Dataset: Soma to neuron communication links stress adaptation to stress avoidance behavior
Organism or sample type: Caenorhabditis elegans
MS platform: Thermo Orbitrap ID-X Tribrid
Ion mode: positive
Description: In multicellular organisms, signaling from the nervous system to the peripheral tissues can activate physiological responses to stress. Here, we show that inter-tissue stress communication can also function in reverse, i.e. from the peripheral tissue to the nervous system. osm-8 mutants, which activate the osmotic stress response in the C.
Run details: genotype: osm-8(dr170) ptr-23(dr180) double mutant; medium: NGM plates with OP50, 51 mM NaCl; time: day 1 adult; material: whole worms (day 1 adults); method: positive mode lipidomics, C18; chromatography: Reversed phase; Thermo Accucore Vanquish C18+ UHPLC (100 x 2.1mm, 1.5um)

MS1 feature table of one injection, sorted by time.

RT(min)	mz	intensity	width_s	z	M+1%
16.54	1487.1603	2.3e5	6	-	-
16.54	762.5912	2.0e5	11	-	-
16.54	664.5509	1.9e5	6	-	-
16.54	385.2216	1.4e5	12	-	-
16.54	352.1965	1.4e5	116	-	-
16.57	871.6975	9.8e5	6	1	49
16.57	800.6585	7.8e5	9	1	66
16.57	632.5589	5.5e5	8	1	35
16.57	831.6943	5.4e5	9	1	67
16.57	1340.1443	5.1e5	6	1	92
16.57	899.7286	4.1e5	8	1	41
16.57	655.6343	3.7e5	6	1	54
16.57	704.5584	3.1e5	8	-	-
16.57	702.5668	2.9e5	8	-	-
16.57	858.7024	2.5e5	6	-	-
16.57	1490.1514	2.5e5	6	1	112
16.57	731.5342	2.4e5	6	-	-
16.57	788.6276	2.1e5	6	-	-
16.57	408.2226	1.5e5	224	-	-
16.57	462.2974	1.5e5	6	-	-
16.59	798.6002	7.5e5	8	1	67
16.59	790.6317	7.2e5	8	1	41
16.59	770.6058	6.4e5	8	1	53
16.59	768.5895	4.2e5	9	1	50
16.59	1482.1224	3.5e5	8	1	78
16.59	434.2383	1.9e5	202	-	-
16.62	547.4695	1.3e6	6	1	32
16.62	612.5933	7.4e5	6	1	47
16.62	568.5297	4.3e5	6	-	-
16.62	465.4664	4.1e5	6	-	-
16.62	598.5405	2.4e5	6	-	-
16.62	339.2890	1.6e5	11	-	-
16.62	598.5766	1.5e5	5	-	-
16.62	325.2735	1.4e5	8	-	-
16.64	786.2526	5.8e5	6	-	-
16.64	756.6709	5.6e5	8	1	54
16.64	629.5119	5.5e5	11	1	43
16.64	799.2476	4.3e5	6	-	-
16.64	652.5877	4.0e5	11	1	57
16.64	805.6789	1.8e5	8	1	55
16.64	626.5359	1.5e5	6	-	-
16.67	390.2485	4.3e5	268	-	-
16.67	846.6707	4.2e5	5	1	63
16.67	352.2328	2.9e5	12	-	-
16.67	866.6626	2.3e5	9	1	72
16.67	843.6943	2.2e5	9	1	66
16.67	520.3113	1.4e5	53	-	-
16.69	674.5715	9.5e5	8	1	48
16.69	664.5850	7.5e5	6	1	51
16.69	478.3889	6.6e5	11	-	-
16.69	750.5580	4.7e5	11	-	-
16.69	687.6607	4.5e5	6	-	-
16.69	809.6503	3.3e5	6	1	47
16.69	810.6005	3.0e5	5	-	-
16.69	702.6023	2.1e5	6	-	-
16.72	832.6866	8.4e5	6	1	50
16.72	565.5664	8.0e5	6	1	40
16.72	766.5977	7.6e5	8	1	55
16.72	786.6005	7.0e5	9	-	-
16.72	776.5795	7.0e5	9	1	46
16.72	610.6243	5.6e5	6	-	-
16.72	804.6109	5.4e5	8	1	48
16.72	1024.7324	5.0e5	8	1	59
16.72	842.6622	3.8e5	8	1	49
16.72	623.6197	2.1e5	8	1	43
16.72	781.5350	1.8e5	6	-	-
16.72	492.4045	1.7e5	14	-	-
16.72	782.6060	1.4e5	6	-	-
16.74	746.6057	1.4e6	8	1	51
16.74	794.6287	4.3e5	6	1	46
16.74	589.5185	2.8e5	8	-	-
16.74	821.6987	2.6e5	12	-	-
16.74	817.6079	2.0e5	12	-	-
16.77	540.5348	9.8e5	9	1	40
16.77	849.7052	8.8e5	8	1	50
16.77	822.6415	2.5e5	6	-	-
16.77	845.7178	2.1e5	8	-	-
16.80	1492.1667	5.9e5	6	1	106
16.80	706.5743	5.2e5	8	1	48
16.80	782.6491	5.1e5	6	1	27
16.80	833.7103	3.8e5	8	1	51
16.80	1488.1709	3.8e5	9	1	87
16.80	662.5715	2.9e5	6	1	44
16.80	878.6632	2.0e5	8	-	-
16.80	591.5705	1.7e5	6	-	-
16.82	754.5714	1.2e6	12	1	50
16.82	548.5035	5.6e5	8	1	34
16.82	874.6999	2.4e5	8	1	48
16.82	875.7319	2.2e5	6	-	-
16.82	786.6361	2.0e5	8	-	-
16.82	1486.1542	1.7e5	9	1	124
16.85	839.6603	8.7e5	9	1	55
16.85	652.5506	2.5e5	8	1	36
16.85	716.5820	1.7e5	12	1	52
16.87	449.3374	1.7e5	84	-	-
16.90	798.6004	3.8e5	8	1	56
16.90	358.2224	1.5e5	268	-	-
16.92	854.6662	6.2e5	9	1	56
16.92	674.5715	6.2e5	8	1	47
16.92	745.6208	3.0e5	8	1	63
